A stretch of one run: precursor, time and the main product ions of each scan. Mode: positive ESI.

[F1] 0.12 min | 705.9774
| m/z | rel. int. |
|---|---|
| 644.008 | 100 |
| 705.977 | 33 |
| 519.998 | 16 |
| 557.149 | 15 |
| 632.507 | 14 |
| 689.060 | 14 |
| 645.004 | 13 |
| 501.727 | 13 |
| 394.399 | 13 |
| 538.019 | 13 |
| 476.078 | 12 |
| 531.965 | 12 |
| 570.366 | 11 |
| 614.241 | 11 |
| 639.982 | 11 |
| 446.907 | 11 |
| 638.492 | 11 |
| 498.784 | 10 |

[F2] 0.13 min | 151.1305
| m/z | rel. int. |
|---|---|
| 135.104 | 100 |
| 134.096 | 28 |
| 151.130 | 28 |
| 136.107 | 13 |
| 120.079 | 7 |
| 132.002 | 4 |
| 119.073 | 3 |
| 106.062 | 3 |

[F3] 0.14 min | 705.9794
| m/z | rel. int. |
|---|---|
| 644.010 | 100 |
| 645.017 | 54 |
| 705.989 | 37 |
| 489.432 | 14 |
| 491.464 | 13 |
| 602.013 | 12 |
| 630.526 | 12 |
| 586.848 | 10 |
| 583.000 | 10 |
| 478.491 | 10 |
| 612.038 | 10 |
| 555.009 | 10 |
| 563.538 | 9 |
| 617.956 | 9 |
| 502.400 | 9 |
| 644.278 | 8 |
| 384.003 | 8 |
| 548.796 | 8 |

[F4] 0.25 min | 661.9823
| m/z | rel. int. |
|---|---|
| 659.982 | 100 |
| 661.983 | 17 |
| 206.884 | 6 |
| 364.792 | 5 |
| 318.795 | 4 |
| 234.833 | 4 |
| 449.768 | 3 |
| 532.706 | 3 |
| 393.755 | 3 |
| 578.733 | 3 |

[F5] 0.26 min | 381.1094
| m/z | rel. int. |
|---|---|
| 212.852 | 100 |
| 214.850 | 28 |
| 196.875 | 15 |
| 198.876 | 12 |
| 250.808 | 9 |
| 296.810 | 9 |
| 334.817 | 8 |
| 332.813 | 7 |
| 206.899 | 7 |
| 174.898 | 6 |
| 281.114 | 6 |
| 370.769 | 6 |
| 234.840 | 6 |
| 332.171 | 5 |
| 200.903 | 5 |
| 336.801 | 5 |
| 298.812 | 5 |
| 368.737 | 5 |

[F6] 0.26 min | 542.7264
| m/z | rel. int. |
|---|---|
| 212.851 | 100 |
| 174.895 | 45 |
| 348.783 | 32 |
| 214.847 | 32 |
| 446.756 | 31 |
| 428.748 | 25 |
| 310.834 | 25 |
| 368.738 | 19 |
| 445.734 | 18 |
| 236.816 | 14 |
| 452.757 | 14 |
| 434.721 | 13 |
| 440.789 | 13 |
| 316.831 | 12 |
| 412.737 | 12 |
| 123.931 | 12 |
| 198.874 | 12 |
| 249.876 | 12 |

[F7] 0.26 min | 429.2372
| m/z | rel. int. |
|---|---|
| 196.876 | 100 |
| 212.852 | 96 |
| 174.895 | 75 |
| 332.806 | 32 |
| 270.929 | 25 |
| 252.922 | 23 |
| 314.805 | 23 |
| 334.813 | 23 |
| 294.856 | 22 |
| 386.742 | 19 |
| 332.880 | 18 |
| 337.319 | 18 |
| 234.842 | 17 |
| 336.793 | 17 |
| 136.951 | 16 |
| 250.809 | 16 |
| 176.890 | 15 |
| 206.888 | 15 |

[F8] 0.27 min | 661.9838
| m/z | rel. int. |
|---|---|
| 659.980 | 100 |
| 468.814 | 31 |
| 468.738 | 27 |
| 174.894 | 26 |
| 212.850 | 23 |
| 272.867 | 21 |
| 290.873 | 20 |
| 370.837 | 14 |
| 388.844 | 12 |
| 661.977 | 12 |
| 566.707 | 11 |
| 196.881 | 9 |
| 556.719 | 8 |
| 470.745 | 7 |
| 568.697 | 7 |
| 198.876 | 7 |
| 567.769 | 6 |
| 432.737 | 6 |

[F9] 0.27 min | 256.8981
| m/z | rel. int. |
|---|---|
| 158.921 | 100 |
| 187.918 | 23 |
| 202.902 | 13 |
| 153.910 | 11 |
| 169.910 | 11 |
| 160.920 | 11 |
| 178.975 | 11 |
| 220.085 | 10 |
| 156.075 | 10 |
| 188.921 | 10 |
| 222.089 | 10 |
| 176.960 | 9 |
| 188.177 | 9 |
| 215.909 | 8 |
| 159.923 | 8 |
| 212.850 | 8 |
| 220.922 | 7 |
| 125.984 | 7 |

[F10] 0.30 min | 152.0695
| m/z | rel. int. |
|---|---|
| 150.128 | 100 |
| 135.104 | 53 |
| 134.096 | 31 |
| 136.107 | 17 |
| 120.083 | 6 |
| 132.078 | 6 |
| 118.920 | 5 |
| 121.087 | 4 |
| 137.028 | 4 |
| 120.955 | 4 |
| 108.088 | 4 |
| 144.955 | 4 |
| 136.930 | 3 |
| 134.061 | 3 |
| 128.988 | 3 |
| 110.008 | 3 |

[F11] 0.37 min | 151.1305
| m/z | rel. int. |
|---|---|
| 135.103 | 100 |
| 134.096 | 35 |
| 151.130 | 28 |
| 136.107 | 16 |
| 106.066 | 7 |
| 148.109 | 7 |
| 120.082 | 6 |
| 121.081 | 6 |
| 134.057 | 6 |
| 132.001 | 4 |
| 125.050 | 4 |
| 107.069 | 4 |
| 134.025 | 3 |
| 129.998 | 3 |
| 136.932 | 3 |
| 119.022 | 3 |
| 135.001 | 3 |

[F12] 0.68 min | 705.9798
| m/z | rel. int. |
|---|---|
| 644.004 | 100 |
| 705.978 | 36 |
| 645.012 | 19 |
| 555.220 | 16 |
| 506.911 | 15 |
| 267.081 | 15 |
| 622.054 | 15 |
| 577.714 | 13 |
| 519.989 | 12 |
| 686.002 | 12 |
| 476.995 | 11 |
| 371.969 | 11 |
| 541.769 | 10 |
| 302.923 | 10 |
| 568.993 | 10 |
| 348.798 | 9 |
| 526.992 | 9 |
| 527.943 | 9 |

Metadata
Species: Veillonella oral taxon 158
Acquired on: maXis
Sample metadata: material: biofilm extract
Dataset: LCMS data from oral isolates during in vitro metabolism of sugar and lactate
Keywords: oral bacteria
MassIVE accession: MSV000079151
